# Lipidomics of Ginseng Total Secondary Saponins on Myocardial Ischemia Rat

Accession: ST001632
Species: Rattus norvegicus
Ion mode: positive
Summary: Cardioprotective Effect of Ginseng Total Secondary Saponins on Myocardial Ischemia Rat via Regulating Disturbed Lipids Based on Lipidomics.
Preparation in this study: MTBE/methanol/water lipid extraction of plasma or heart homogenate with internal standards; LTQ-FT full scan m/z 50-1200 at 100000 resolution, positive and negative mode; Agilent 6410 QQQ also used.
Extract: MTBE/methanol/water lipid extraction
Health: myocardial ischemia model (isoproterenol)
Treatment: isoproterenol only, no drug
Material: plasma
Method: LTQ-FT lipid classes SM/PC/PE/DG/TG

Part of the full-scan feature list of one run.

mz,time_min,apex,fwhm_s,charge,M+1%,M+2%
425.215,11.28,1.5e4,42,-,-,-
835.521,11.32,8.5e3,4,1,69,-
598.431,11.33,3.7e4,5,1,31,-
541.355,11.40,1.8e4,5,1,30,-
608.465,11.43,4.6e4,6,1,32,-
634.480,11.48,1.5e4,5,-,-,-
831.575,11.58,6.9e3,8,1,54,-
801.552,11.60,5.7e4,4,1,46,-
717.553,11.72,3.0e4,6,1,34,-
622.481,11.72,1.3e4,4,-,-,-
675.543,11.73,3.3e5,5,1,41,8
828.553,11.73,3.8e4,4,1,55,-
524.371,11.73,1.8e4,8,-,-,-
566.427,11.73,7.1e3,5,-,-,-
878.570,11.75,5.8e4,4,1,52,-
588.410,11.75,1.3e4,7,-,-,-
701.493,11.76,9.6e4,6,1,38,-
814.578,11.76,6.6e4,5,1,52,-
701.558,11.79,2.8e6,5,1,38,8
723.541,11.79,1.6e5,4,1,44,-
775.575,11.79,1.1e5,5,1,48,-
778.538,11.79,6.1e4,4,1,46,-
809.621,11.79,1.7e4,7,-,-,-
780.554,11.81,1.7e5,5,1,40,-
806.571,11.84,4.4e4,5,1,44,-
854.569,11.85,3.9e5,5,1,48,16
804.554,11.85,1.1e5,12,1,50,7
803.543,11.88,1.1e4,6,-,-,-
754.539,11.92,6.2e4,4,1,45,-
727.575,11.92,2.5e4,6,-,-,-
425.215,11.93,1.0e4,7,-,-,-
730.538,11.96,1.2e5,5,1,34,-
830.569,11.98,1.3e6,5,1,51,15
679.511,11.98,9.0e4,27,1,47,-
689.559,11.98,8.0e4,7,1,56,-
792.553,11.98,4.8e4,5,1,44,-
415.284,11.98,2.9e4,4,-,-,-
809.623,11.98,2.0e4,11,-,-,-
780.553,11.99,1.9e5,7,1,40,7
876.560,12.02,3.1e5,5,1,45,9
859.533,12.02,3.9e4,4,-,-,-
756.554,12.04,4.5e5,6,1,42,9
792.596,12.04,5.5e4,27,-,-,-
806.538,12.04,4.7e4,4,-,-,-
852.559,12.05,1.4e5,5,1,42,-
809.579,12.05,5.7e4,5,-,-,-
782.568,12.10,1.9e6,4,1,45,11
902.576,12.10,6.8e4,5,-,-,-
768.554,12.11,1.1e5,5,-,-,-
793.598,12.11,2.3e4,11,-,-,-
828.552,12.13,6.9e4,8,-,-,-
403.284,12.14,1.0e5,4,2,41,-
806.569,12.16,4.1e6,6,1,47,11
744.554,12.16,1.1e5,6,1,46,-
703.574,12.19,4.2e6,5,1,38,7
725.557,12.19,5.7e4,4,-,-,-
806.517,12.19,4.4e4,5,-,-,-
806.612,12.19,2.7e4,6,-,-,-
829.556,12.19,2.5e4,8,-,-,-
403.290,12.19,1.9e4,5,-,-,-
806.492,12.19,1.8e4,14,-,-,-
832.585,12.22,2.2e5,5,1,64,20
706.538,12.23,3.5e4,4,-,-,-
729.590,12.25,1.1e5,5,-,-,-
809.588,12.26,2.3e5,14,-,-,-
732.553,12.28,9.6e4,4,-,-,-
804.551,12.28,8.4e4,5,-,-,-
782.568,12.29,5.5e6,5,1,42,10
810.591,12.32,7.5e4,7,-,-,-
758.568,12.34,5.8e6,6,1,44,10
808.585,12.34,4.3e5,13,-,-,-
904.591,12.34,2.7e5,8,-,-,-
759.602,12.34,3.5e4,4,-,-,-
905.595,12.38,1.3e5,7,-,-,-
818.606,12.40,5.2e4,3,-,-,-
887.564,12.40,5.2e4,4,-,-,-
784.584,12.41,1.3e6,6,1,43,11
780.551,12.41,3.0e4,5,-,-,-
796.585,12.46,2.2e5,5,1,47,-
766.574,12.46,2.1e5,5,1,48,-
834.600,12.50,4.0e6,5,1,51,14
768.590,12.50,3.1e5,5,1,50,-
417.300,12.50,1.1e5,5,-,-,-
772.585,12.52,2.8e5,6,1,57,-
856.582,12.52,6.8e4,7,1,51,-
835.660,12.52,1.7e4,4,-,-,-
794.606,12.53,2.0e5,5,1,49,-
744.590,12.55,6.5e4,4,-,-,-
679.512,12.55,5.1e4,5,-,-,-
682.540,12.55,4.6e4,4,-,-,-
792.597,12.55,4.0e4,9,-,-,-
734.569,12.56,1.4e6,5,1,43,9
731.606,12.56,4.6e5,5,1,46,-
836.617,12.59,3.0e5,5,1,55,-
760.585,12.61,1.8e6,5,1,48,11
810.599,12.64,8.3e6,4,1,44,11
405.300,12.64,2.2e5,4,2,42,-
832.582,12.65,6.1e4,7,-,-,-
811.680,12.65,2.0e4,6,-,-,-
786.599,12.70,6.4e6,5,1,46,10
